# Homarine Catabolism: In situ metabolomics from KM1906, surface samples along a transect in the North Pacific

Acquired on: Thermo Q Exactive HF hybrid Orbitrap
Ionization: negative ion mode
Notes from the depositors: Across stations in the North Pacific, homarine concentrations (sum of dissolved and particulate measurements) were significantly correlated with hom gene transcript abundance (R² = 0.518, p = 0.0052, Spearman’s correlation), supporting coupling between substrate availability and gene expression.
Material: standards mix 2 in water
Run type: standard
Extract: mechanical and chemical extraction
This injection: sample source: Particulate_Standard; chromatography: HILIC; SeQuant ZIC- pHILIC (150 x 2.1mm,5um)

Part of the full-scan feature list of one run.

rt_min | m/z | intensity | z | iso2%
17.92 | 83.024 | 7.6e5 | - | -
17.99 | 75.993 | 1.1e6 | - | -
18.07 | 133.984 | 5.7e5 | - | -
18.08 | 109.040 | 6.9e5 | 1 | -
18.08 | 95.979 | 6.2e5 | - | -
18.16 | 75.993 | 1.1e6 | - | -
18.16 | 61.987 | 1.0e6 | - | -
18.22 | 76.990 | 1.2e6 | - | -
18.33 | 61.017 | 4.1e5 | - | -
18.39 | 76.990 | 1.2e6 | - | -
18.48 | 106.040 | 3.1e6 | - | -
18.48 | 107.035 | 1.1e6 | - | -
18.48 | 75.993 | 1.1e6 | - | -
18.48 | 83.024 | 9.3e5 | - | -
18.48 | 91.029 | 5.0e5 | - | -
18.48 | 68.013 | 4.5e5 | - | -
18.48 | 145.051 | 4.3e5 | - | -
18.48 | 65.013 | 3.9e5 | - | -
18.51 | 96.976 | 4.3e5 | - | -
18.52 | 61.987 | 1.0e6 | - | -
18.54 | 133.984 | 6.0e5 | - | -
18.60 | 133.984 | 5.6e5 | - | -
18.61 | 61.987 | 9.9e5 | - | -
18.63 | 75.993 | 1.1e6 | - | -
18.67 | 95.979 | 6.2e5 | - | -
18.67 | 214.081 | 4.0e5 | 1 | -
18.70 | 133.984 | 6.0e5 | - | -
18.72 | 61.987 | 1.1e6 | - | -
18.72 | 75.993 | 1.0e6 | - | -
18.76 | 95.979 | 5.8e5 | - | -
18.78 | 61.987 | 1.1e6 | - | -
18.81 | 101.023 | 9.5e5 | - | -
18.82 | 133.984 | 6.2e5 | - | -
18.85 | 75.993 | 1.1e6 | - | -
18.87 | 61.987 | 1.0e6 | - | -
18.96 | 75.993 | 1.1e6 | - | -
18.99 | 101.023 | 9.2e5 | - | -
19.02 | 106.040 | 4.1e6 | 1 | -
19.02 | 107.035 | 1.5e6 | - | -
19.02 | 109.040 | 1.4e6 | 1 | -
19.02 | 132.056 | 8.1e5 | - | -
19.02 | 91.029 | 7.3e5 | - | -
19.02 | 145.051 | 6.4e5 | - | -
19.02 | 61.017 | 5.5e5 | - | -
19.02 | 148.051 | 4.7e5 | - | -
19.02 | 120.056 | 4.6e5 | - | -
19.02 | 122.035 | 4.1e5 | - | -
19.02 | 136.051 | 4.0e5 | - | -
19.02 | 121.051 | 3.9e5 | - | -
19.02 | 134.035 | 3.9e5 | - | -
19.13 | 101.023 | 9.5e5 | - | -
19.16 | 61.017 | 4.4e5 | - | -
19.20 | 134.981 | 6.9e5 | - | -
19.23 | 75.993 | 1.0e6 | - | -
19.25 | 133.984 | 6.1e5 | 1 | -
19.29 | 75.993 | 1.1e6 | - | -
19.34 | 101.023 | 1.1e6 | - | -
19.34 | 133.984 | 6.2e5 | - | -
19.37 | 61.987 | 9.7e5 | - | -
19.44 | 75.993 | 1.0e6 | - | -
19.46 | 61.017 | 5.2e5 | - | -
19.53 | 61.987 | 9.8e5 | - | -
19.55 | 75.993 | 1.1e6 | - | -
19.56 | 145.051 | 4.0e5 | - | -
19.64 | 75.993 | 1.1e6 | - | -
19.66 | 61.987 | 9.9e5 | - | -
19.72 | 75.993 | 1.1e6 | - | -
19.73 | 76.990 | 1.3e6 | - | -
19.75 | 61.987 | 1.2e6 | - | -
19.76 | 80.964 | 8.4e5 | - | -
19.76 | 210.059 | 6.6e5 | - | -
19.79 | 92.024 | 4.4e5 | - | -
19.81 | 76.990 | 1.1e6 | - | -
19.81 | 148.051 | 4.9e5 | - | -
19.81 | 131.035 | 3.9e5 | - | -
19.85 | 106.040 | 3.6e6 | 1 | -
19.85 | 76.969 | 1.6e6 | - | -
19.85 | 107.035 | 1.5e6 | - | -
19.85 | 132.056 | 8.8e5 | 1 | -
19.87 | 95.979 | 6.0e5 | - | -
19.91 | 211.912 | 3.9e5 | - | -
19.93 | 145.051 | 6.2e5 | - | -
19.93 | 61.017 | 6.0e5 | - | -
19.94 | 109.040 | 1.2e6 | 1 | -
19.94 | 83.024 | 9.8e5 | - | -
19.94 | 91.029 | 5.8e5 | - | -
19.94 | 68.013 | 4.8e5 | - | -
19.96 | 76.969 | 1.5e6 | - | -
19.96 | 75.993 | 1.2e6 | 1 | -
19.96 | 61.987 | 1.1e6 | - | -
20.05 | 95.979 | 5.7e5 | - | -
20.09 | 76.969 | 1.5e6 | - | -
20.11 | 61.987 | 1.1e6 | - | -
20.11 | 134.981 | 7.9e5 | - | -
20.15 | 133.984 | 6.8e5 | - | -
20.20 | 76.969 | 1.7e6 | - | -
20.23 | 76.990 | 1.3e6 | - | -
20.23 | 75.993 | 1.1e6 | - | -
20.29 | 61.987 | 1.1e6 | - | -
20.33 | 109.040 | 1.3e6 | - | -
